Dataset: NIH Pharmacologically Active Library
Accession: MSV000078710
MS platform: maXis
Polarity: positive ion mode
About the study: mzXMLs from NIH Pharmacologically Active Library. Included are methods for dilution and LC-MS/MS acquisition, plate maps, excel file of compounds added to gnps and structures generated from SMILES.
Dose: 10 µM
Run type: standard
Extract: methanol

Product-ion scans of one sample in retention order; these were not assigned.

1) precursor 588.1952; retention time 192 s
large: 190.0892,221.0758,393.3025,423.0981
medium: 77.9290,123.0496,192.0954,222.0779,233.8041,246.0138,253.0149,276.0179,319.8793,319.9932,330.8645,395.9514,397.0809,410.7927,425.9974,470.1657,515.9966,543.2890

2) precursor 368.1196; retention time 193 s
large: 190.0846,221.0611,249.0547,277.0488,307.0587
medium: 110.0112,163.0523,176.0719,177.0163,188.0726,189.0755,191.0480,191.0854,233.0600,250.0581,251.0686,261.0543,278.0517,279.0647,280.0660,289.0525,319.0605

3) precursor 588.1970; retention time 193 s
large: 221.0786,222.0775
medium: 164.9200,166.0542,190.0838,191.0859,208.0973,223.7589,295.1802,299.9799,321.9185,345.7590,361.2880,370.9800,390.1077,393.2949,421.4170,432.8808,435.9339,508.8285,534.0365,570.3049

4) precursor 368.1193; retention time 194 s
large: 249.0558,250.0557,261.0546,277.0498,279.0671,307.0596
medium: 138.0779,165.0710,176.0682,177.0197,190.0838,191.0483,193.0632,219.0428,221.0606,233.0596,251.0704,262.0575,278.0532,289.0513,308.0632,319.0620

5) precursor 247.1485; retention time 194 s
large: 105.0336
medium: 63.9711,105.0154,106.0397,110.0488,191.1062

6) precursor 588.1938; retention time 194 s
large: 190.0878,221.0774
medium: 69.1019,109.8839,127.0758,181.1635,189.0483,191.0912,222.0793,230.9823,236.8969,297.0056,324.0431,333.9814,355.0130,374.1685,390.0957,399.0145,420.8125,450.1390,545.1180,576.2807

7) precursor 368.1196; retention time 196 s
large: 249.0554,277.0497,307.0594
medium: 165.0713,176.0693,177.0187,189.0785,190.0854,191.0499,193.0617,219.0443,221.0598,233.0596,250.0585,251.0691,261.0557,267.0638,278.0527,279.0648,280.0682,289.0495,308.0622

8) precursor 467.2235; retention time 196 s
large: 221.0781
medium: 72.9171,101.1379,139.9599,166.8863,183.9684,190.0877,209.2128,219.0326,221.0313,222.0266,222.0805,222.1215,222.9261,269.1281,270.1237,286.1344,290.0666,313.2609,369.0505,422.0098,427.9179

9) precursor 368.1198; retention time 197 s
large: 249.0550,277.0488,307.0602
medium: 176.0710,177.0180,189.0802,190.0855,191.0478,193.0661,219.0424,221.0583,233.0584,247.0419,250.0569,261.0529,278.0519,279.0644,289.0473,308.0620,319.0600
small: 262.0600,295.0569

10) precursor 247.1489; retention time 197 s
large: 105.0343
medium: 45.0453,46.9839,51.9933,73.9866,104.9359,106.0377,111.0386,133.9879,148.0736,160.8661,191.1158
small: 105.0889,105.8965,159.0261,166.9866

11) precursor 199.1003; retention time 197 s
large: 95.0515,110.0362,121.0293,122.0357
medium: 55.9716,91.0588,92.0639,93.0320,94.9429,96.0691,103.0598,105.0719,109.0289,110.0134,111.0365,120.0566,120.8846,124.0495,135.0521,138.9497,156.9572,174.9862

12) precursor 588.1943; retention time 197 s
large: 190.0868,221.0786
medium: 191.0901,222.0802,223.0787
small: 71.0462,114.0409,122.0889,141.0239,151.8161,180.9654,194.0201,221.0363,293.0913,342.2671,389.0354,398.4702,403.0722,415.0270,426.0344,439.5360,457.1251

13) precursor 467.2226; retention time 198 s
large: 190.0829,221.0781,269.1253
medium: 54.0819,141.0357,147.0428,147.9880,154.0213,155.8347,191.0953,218.8236,219.0003,222.0237,234.0659,239.9302,249.9125,266.0443,269.1503,270.1798,277.0472,419.2179,465.2330

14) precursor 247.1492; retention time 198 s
large: 105.0339
medium: 106.0381,140.1437,163.0621,191.1146,192.1119,227.9675

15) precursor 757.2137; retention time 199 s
large: 190.0868,390.0947
medium: 191.0893,360.0831,391.0963
small: 332.0954,361.0835,392.0984

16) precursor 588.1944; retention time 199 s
large: 190.0846,221.0783
medium: 45.0105,66.0071,76.1073,98.9561,119.0317,158.9533,160.1827,188.9800,189.7907,191.0908,222.0795,223.0900,225.1156,247.1388,251.0117,257.0132,307.0813,308.0656,461.8906,506.9942

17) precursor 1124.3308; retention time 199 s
large: 190.0862,390.0946
medium: 191.0901,360.0835,391.0956,392.1002
small: 408.1035

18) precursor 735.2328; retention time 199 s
large: 307.0589,368.1132,369.1149
medium: 176.0706,189.0806,190.0859,249.0598,277.0502,308.0618,319.0588
small: 191.0904,261.0492,277.6902,281.0434,289.0468,291.0616,292.0666,309.0757,325.0766,337.0602,368.0572,370.1193

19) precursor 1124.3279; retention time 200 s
large: 190.0873,390.0938,391.0987
medium: 78.0081,92.8620,131.1237,152.0811,191.0905,269.1310,332.0930,360.0877,361.0916,372.0813,392.0954,392.3834,408.1095,433.1255,640.4391,793.2747
small: 273.9782,350.9114,795.8273

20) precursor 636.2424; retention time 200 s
large: 190.0851,269.1229
medium: 82.0261,155.9441,158.9584,189.9224,189.9800,191.0899,219.8376,236.9278,265.0164,268.9121,270.0589,270.1264,285.9595,320.0752,360.0811,362.0832,390.0977,390.1394,391.0939,465.8000

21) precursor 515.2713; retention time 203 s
large: 269.1227,270.1291
medium: 130.0116,133.0290,150.1459,158.9258,165.1785,174.8652,190.9139,197.0258,208.0315,227.0430,254.9912,261.0397,272.0042,278.9987,290.9794,292.1621,312.6696,367.9963,483.8670,513.3060

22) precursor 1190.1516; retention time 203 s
large: 269.1269,270.1281
medium: 107.9689,174.9758,177.1810,232.2365,243.9952,247.2548,269.2713,271.1283,271.7947,272.1399,390.0295,410.9907,497.2766,550.9474,633.7128,657.8326,718.0323,726.1562,943.9969,1039.8109

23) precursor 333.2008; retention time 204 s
large: 130.0664,144.0802,150.0881,180.0797,181.0834,205.0874,218.0878,219.0842,291.1514,297.1759,312.1728,312.6746
medium: 129.0557,194.0954,216.0731,220.1113,222.1181,237.1031,239.1203,247.1234,271.1220,277.1442

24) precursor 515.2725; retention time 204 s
large: 179.9843,229.0718,269.1249,270.1279,289.0915,305.0030,312.1807,361.1523,454.8220
medium: 70.9088,135.8374,155.9914,194.0230,202.9107,241.1187,266.0381,267.0648,268.9808,298.9092,301.9761,359.2259,367.1150

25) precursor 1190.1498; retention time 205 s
large: 269.1249
medium: 79.8969,117.8773,135.0036,196.7801,250.2117,267.1787,269.1701,270.0754,270.1255,271.1406,303.9264,379.1441,385.2060,480.8161,674.1290,713.0174,764.7017,798.9355,848.9584,871.7664,1129.6415

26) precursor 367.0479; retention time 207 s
large: 97.0127,110.0078,112.0393,137.0719,138.0801,139.0359,139.0762,154.0219,156.0070,169.0422,171.0594,172.0565,197.0357,215.0477,250.0513
medium: 105.1278,111.0127,137.0163,152.8357,154.0511,155.0235,190.9773

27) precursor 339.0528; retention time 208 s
large: 96.9176,97.0137,112.0224,112.0413,123.0563,129.0241,137.0170,137.0670,139.0362,139.0832,154.0198,155.0184,156.0361,169.0439,171.0601,184.0144,185.1176,198.0272,212.9721,244.1258,277.0407,321.0767

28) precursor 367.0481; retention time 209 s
large: 97.0103,122.0456,123.0569,137.0128,137.9985,138.0793,139.0343,154.0193,156.0364,169.0427,171.0555,197.0431,215.0495
medium: 110.0055,125.0670,139.0079,156.0069,165.9921,184.0306,215.0773,216.0591,307.0587

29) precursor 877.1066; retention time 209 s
large: 101.9844,179.0007,214.9197,216.9699,259.0178,266.0043,268.0252,270.1342,287.0275,314.9994,345.0436,361.0306,364.0696,404.9526,410.9964,452.0079,483.0093,493.9977,509.8667,581.3809,707.9086,758.9335

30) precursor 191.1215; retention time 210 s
large: 71.9297,84.9667,92.9004,98.9780,99.9506,105.0334,105.0522,108.9451,114.0878,118.9189,139.0104,140.9980,141.9923,146.0936,148.1092,181.0137,184.0198,187.0017
medium: 112.1151,124.9757

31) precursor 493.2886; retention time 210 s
large: 105.0340,191.1160,247.1443
medium: 52.9159,101.8840,106.0379,147.0912,148.0830,151.0056,172.0970,188.8433,192.1221,206.7904,209.0748,219.0092,248.1434,250.1266,289.1320,354.0877,429.7977
small: 177.9182,184.9633

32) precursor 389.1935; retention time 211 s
large: 140.0754,149.0262,170.0625,266.1157,274.2946,275.1226,348.0726
medium: 96.0808,105.0312,109.0677,169.0557,191.1120,202.0242,221.0433,229.0627,247.0670,265.0860,267.1225,272.1005,276.1201,303.1077,362.2802

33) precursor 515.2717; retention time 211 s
large: 269.1264
medium: 94.9895,112.9786,134.0732,139.9129,157.0096,208.9798,218.7677,222.9173,226.1322,229.1199,247.9249,254.9593,270.1297,281.0268,287.1454,293.1732,332.1003,371.4250,386.1399,489.8833,497.1255

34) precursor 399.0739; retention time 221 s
large: 97.0112,99.0255,106.0562,110.0113,127.0265,130.0865,131.0052,133.0407,139.0301,151.0586,155.0605,156.0112,165.0117,166.2083,167.0271,168.0282,180.9976,183.0188,185.0382,187.8217,202.8879,209.0517

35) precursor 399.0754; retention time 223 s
large: 70.9657,97.0145,107.9461,133.0385,147.9954,151.0496,152.0174,156.0187,165.0242,167.0309,173.0461,178.9871,185.0449,206.0984,207.0195,226.1323,238.0105,243.0528,293.9645,295.0233,319.0685,323.0734

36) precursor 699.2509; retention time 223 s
large: 123.9787,151.9953,185.0121,203.0241,210.0545,220.9369,228.1059,248.0190,261.1909,262.9921,276.0114,279.0130,286.0169,288.0022,292.0226,308.0240,321.0349,322.0444,372.9612,382.0873,440.8852,599.0631

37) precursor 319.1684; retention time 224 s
large: 131.0704,145.0265,172.0373,180.0649,185.0518,200.0688,226.0853
medium: 89.9396,89.9735,105.0717,130.0684,159.0511,160.0559,161.0457,171.0462,176.9561,186.0509,198.0552,201.0694,225.0863,227.0836,244.0999

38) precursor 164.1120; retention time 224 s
large: 106.0789,107.0795,108.0787,117.0598,135.1102,141.0037
medium: 106.0584

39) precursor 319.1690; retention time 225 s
large: 130.0658,131.0759,145.0261,172.0383,180.0639,184.0463,198.0523,200.0662,228.0995
medium: 120.0873,132.0746,153.0498,165.0495,179.0672,181.0712,185.0470,190.0433,201.0718,211.0588,226.0879,227.0845,241.0986

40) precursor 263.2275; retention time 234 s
large: 120.0785,122.0847,123.0771,124.0940,133.0543,142.1584,173.9952,183.9362,205.1673,206.1727,223.1909,244.9413
medium: 158.1339,164.1186,164.2002

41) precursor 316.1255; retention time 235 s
large: 145.0280,156.0833,180.0644,200.0668,226.0831,228.1009
medium: 54.0600,62.0830,129.0535,131.0726,132.0849,159.0427,171.0407,172.0352,180.8906,185.0435,187.0752,197.1180,198.0537,209.0518,242.0901,262.9308

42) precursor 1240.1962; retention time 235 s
large: 174.0477,200.0672,219.8761,228.1039,258.0866,258.1101,259.1131,260.1240,261.1266,319.1618,407.8455,584.2261,689.7207,899.7178,953.4315,998.7774,1099.5483
medium: 135.9859,451.8133,809.6826,873.6361,935.8328

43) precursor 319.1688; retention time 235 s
large: 130.0659,131.0729,145.0262,172.0366,180.0612,185.0475,198.0515,200.0672
medium: 132.0800,142.0773,151.0326,153.0561,160.0547,171.0425,173.0385,183.0471,186.0499,199.0623,201.0721,226.0864,228.0965,244.0955

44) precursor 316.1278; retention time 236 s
large: 130.0670,131.0753,165.0538,172.0375,185.0474,198.0515,200.0656,211.0584,228.0969
medium: 115.0593,132.0850,145.0244,156.0834,163.0750,171.0986,179.0564,179.9363,186.0517,196.0498,211.1203,226.0798,272.1203

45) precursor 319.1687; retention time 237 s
large: 130.0648,131.0721,145.0264,180.0621,200.0677,244.0971
medium: 133.0488,143.0741,153.0484,160.0533,171.0409,172.0366,173.0344,183.0417,185.0480,198.0541,201.0715,211.0631,226.0824,226.1189,228.1016,240.1015

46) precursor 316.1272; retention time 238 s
large: 130.0649,131.0704,145.0260,171.0443,172.0381,180.0615,183.0403,198.0534,200.0688,226.0843,228.0996
medium: 103.0686,115.0563,131.0257,133.0435,161.0479,162.1231,172.8288,185.0460,191.0753,197.0900,240.0936

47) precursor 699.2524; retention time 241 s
large: 276.0070,292.0180,308.0304,320.0311,321.0375,322.0439,323.0529,324.0418,325.0475,381.0839
medium: 179.0430,196.8443,211.0740,251.9791,290.0205,298.0667,310.0337,354.9422,395.9913,416.4639,418.9656,573.9331

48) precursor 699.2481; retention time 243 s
large: 143.9939,155.1548,180.0191,206.7562,210.0508,212.0464,242.0624,251.9695,263.9843,275.7934,278.0018,320.0319,321.0334,322.0463,323.0447,324.0428,325.0505,338.0380,339.0386,381.0822
medium: 197.0259,279.0121

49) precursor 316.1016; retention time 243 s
large: 130.0662,131.0734,180.0618,200.0691
medium: 72.9716,115.0614,133.0476,171.0438,172.0338,172.0606,181.0487,183.0358,185.0520,188.0266,198.0537,214.0842,226.0829,228.0984,230.9968,232.0183,244.0950,245.0161

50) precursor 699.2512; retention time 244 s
large: 320.0349,322.0517,324.0465
medium: 123.9809,150.0071,193.1120,239.9643,251.9684,262.9778,268.0007,276.0058,278.0041,282.8918,287.9353,290.0181,309.0250,310.0341,321.0369,324.0528,325.0443,383.0900,403.0286

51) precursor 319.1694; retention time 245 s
large: 130.0658,131.0729,180.0634,200.0684
medium: 133.0437,145.0257,160.0536,171.0374,172.0371,173.0337,181.0629,183.0422,185.0467,186.0562,198.0537,201.0715,211.0589,212.0647,224.0697,226.0844,228.0986,244.0950

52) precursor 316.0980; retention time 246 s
large: 130.0656,131.0742,145.0287,172.0379,180.0621,198.0521,200.0686
medium: 132.0826,133.0381,179.0536,185.0456,199.0705,211.0608,212.0676,221.0384,224.0666,226.0817,231.0043,235.0605,242.0876,244.0947,245.0209

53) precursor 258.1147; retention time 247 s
large: 130.0646,131.0700,144.0798,145.0322,151.0373,159.0412,160.0492,165.0479,165.9133,171.0463,172.0382,173.0224,173.0565,180.0609,184.1169,190.9991,198.0587,198.1295,200.0706,200.0910,215.0951,228.1027

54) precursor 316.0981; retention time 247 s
large: 130.0674,145.0261,200.0678,221.0401,231.0030,235.0593,236.0637
medium: 151.0332,160.0534,165.0525,172.0365,174.0469,180.0621,183.0370,185.0471,198.0524,226.0817,228.0975,233.0005,234.0497,244.0937,271.0342

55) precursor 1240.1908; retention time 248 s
large: 200.0686,226.0821,228.1005,258.1066,260.1185,319.1610
medium: 208.1550,226.1143,228.9122,230.9855,244.0935,259.1141,317.9814,319.1111,320.1651,401.0371,888.6597,889.7280,891.2722,895.6210,1059.2053,1080.9833

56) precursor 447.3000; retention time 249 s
large: 447.2943
medium: 153.0374,193.0152,211.9133,213.0075,239.1048,240.0999,281.0135,292.7883,323.2450,346.2296,354.0728,372.1313,387.0988,388.1098,388.8237,438.7730
small: 163.1181,308.0274,333.2620

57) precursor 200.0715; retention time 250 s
large: 56.9902,81.8999,130.0647,136.0578,143.9389,156.9644,158.0315,184.0522
medium: 97.9884,131.0682,133.0451,134.0432,145.0298,146.0310,153.0485,160.0543,161.0504,180.0563,182.0358,185.0442,198.1336,200.0713

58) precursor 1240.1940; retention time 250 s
large: 200.0681,319.1615,320.1561,1051.8208
medium: 45.9582,67.8896,104.0408,106.0275,147.9203,172.0513,209.1496,226.0903,228.1018,277.1599,382.1805,656.7551,726.1614,819.0309,852.0401,857.2709,894.2454,958.3723

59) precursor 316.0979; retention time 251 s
large: 130.0658,145.0262,180.0621,200.0674,203.0832,221.0423,231.0033,233.0002,235.0574,236.0638
medium: 131.0740,159.0400,172.0368,185.0442,198.0544,210.0512,222.0431,226.0826,234.0479,238.0528,244.0950,271.0346

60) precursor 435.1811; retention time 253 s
large: 80.0748,114.0580,118.9493,130.0456,130.0651,131.0738,146.0406,158.0438,160.0568,170.9735,172.0365,180.0644,182.0273,182.0945,183.0384,198.0539,200.0674,228.0998,243.0262,245.0938,299.1913
medium: 226.0933

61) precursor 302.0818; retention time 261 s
large: 193.0234,195.9098,199.0311,203.9211,210.0498,214.0335,221.0407,231.0066,232.0057,235.0578,236.0536,238.0576
medium: 128.0582,134.9460,140.8184,202.0779,202.9304,211.0478,220.9249,222.0683,227.8804,274.0276

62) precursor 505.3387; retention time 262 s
large: 107.9688,234.9101,283.0155,283.1226,310.9018,332.2526,430.2763,462.2844,505.3311
medium: 218.9885,225.2202,233.0105,259.1010,304.1067,330.7994,336.9124,344.8901,423.1228,424.0362,431.2718,502.2998,503.0628

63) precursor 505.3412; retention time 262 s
large: 505.3338
medium: 109.1050,138.0966,154.0286,188.0098,190.9742,226.0961,228.0695,230.0214,237.0685,271.0244,295.2178,297.9530,298.0388,314.0785,322.7975,325.0650,352.0604,388.8546,391.7840,422.8154,438.7475
